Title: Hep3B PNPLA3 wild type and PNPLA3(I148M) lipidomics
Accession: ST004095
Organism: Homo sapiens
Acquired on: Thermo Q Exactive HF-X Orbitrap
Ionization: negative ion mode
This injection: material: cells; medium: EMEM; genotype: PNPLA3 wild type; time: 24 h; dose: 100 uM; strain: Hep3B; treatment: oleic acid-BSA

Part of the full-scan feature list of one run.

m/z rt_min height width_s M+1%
793.6292 5.39 1.0e6 17 49
860.5905 5.39 4.7e5 15 -
745.6104 5.42 3.6e6 12 51
762.6004 5.42 1.4e6 15 50
248.9602 5.44 8.3e6 15 4
281.2485 5.44 3.3e6 11 21
725.6417 5.44 1.2e6 13 47
226.9781 5.44 8.1e5 27 -
384.9352 5.44 7.5e5 17 -
381.1739 5.44 4.6e5 10 35
232.9863 5.44 4.6e5 15 -
815.6044 5.45 6.5e5 15 20
859.5876 5.45 6.4e5 15 -
465.3042 5.90 2.1e6 7 30
813.5980 6.18 1.0e6 28 52
745.6107 6.50 1.1e6 77 52
384.9353 7.08 5.2e5 10 8
859.5877 7.10 4.8e5 10 73
813.5979 7.11 2.6e6 10 50
793.6292 7.11 8.0e5 10 50
762.6007 7.11 7.1e5 77 46
865.5029 7.45 2.4e6 6 52
817.5031 7.87 3.7e5 7 55
776.4995 8.04 5.1e5 7 46
867.5188 8.26 3.6e5 6 50
381.3375 8.38 4.6e5 6 27
446.3765 8.56 5.6e5 9 30
793.5032 8.73 6.2e5 6 62
1066.6535 8.76 4.2e5 6 53
855.5034 8.77 4.3e5 6 59
769.5716 8.82 7.7e5 22 49
248.9602 8.87 4.9e6 97 5
226.9781 8.87 8.3e5 88 -
819.5186 8.90 1.5e7 7 52
881.5188 8.90 3.0e6 6 51
815.6043 8.90 5.3e5 8 -
887.5058 8.90 4.3e5 9 54
794.6323 8.91 6.9e5 8 24
719.5349 8.94 7.5e6 13 45
659.5127 8.94 4.7e5 13 43
704.4665 9.12 5.8e5 6 43
822.5307 9.14 1.2e6 20 50
769.5714 9.14 7.3e5 35 -
722.4982 9.18 3.1e6 14 40
685.5280 9.18 7.4e5 11 47
770.5750 9.18 3.8e5 29 -
745.5506 9.20 1.2e7 12 45
734.4769 9.20 2.0e6 7 49
795.5187 9.20 1.3e6 8 53
813.5382 9.20 4.5e5 13 50
778.5147 9.26 1.6e6 6 45
821.5342 9.30 7.5e5 8 -
940.5674 9.35 7.0e5 7 52
804.5194 9.37 4.5e5 8 50
760.4924 9.38 4.0e6 13 50
881.5188 9.38 3.5e6 6 53
771.5186 9.38 2.2e6 8 49
848.5450 9.39 2.9e6 13 56
798.5298 9.46 1.3e6 16 55
748.5139 9.47 6.6e6 20 46
907.5345 9.50 5.9e6 6 53
806.4981 9.56 4.1e6 8 55
710.4770 9.57 7.1e5 7 44
832.5137 9.67 6.1e6 9 83
857.5187 9.71 1.9e7 6 49
786.5076 9.71 9.9e5 8 49
1084.6634 9.71 7.9e5 7 57
1271.7473 9.73 2.2e6 7 77
925.5065 9.73 6.6e5 4 55
774.5293 9.74 6.6e6 25 44
733.5505 9.75 6.5e6 13 47
736.4924 9.75 3.1e6 7 50
759.5186 9.75 3.7e5 11 53
673.5280 9.77 4.3e5 11 37
686.4768 9.79 3.6e5 24 47
821.5349 9.80 1.4e6 8 48
797.5348 9.80 5.6e5 10 -
293.1759 9.81 3.9e5 17 23
745.6104 9.83 2.4e6 12 52
834.5217 9.83 2.0e6 17 33
725.6417 9.83 1.1e6 12 52
762.6004 9.83 7.2e5 11 57
883.5346 9.84 8.5e7 6 53
951.5217 9.84 2.3e6 8 52
1768.0745 9.84 1.1e6 4 104
719.4873 9.84 9.8e5 12 35
231.9313 9.84 8.4e5 6 -
1013.4927 9.84 4.9e5 6 41
1019.5084 9.86 4.9e5 11 66
732.4826 9.90 1.2e6 12 42
782.4981 9.92 2.6e6 8 47
909.5502 9.93 2.4e6 6 59
718.4819 9.93 3.6e5 6 -
786.5065 9.95 4.0e5 17 -
248.9602 9.96 3.9e6 39 5
712.4927 9.98 7.3e5 7 38
801.5484 9.99 9.8e5 49 30
226.9781 9.99 4.0e5 26 -
859.5347 10.01 3.1e6 7 53
736.5181 10.01 7.9e5 12 44
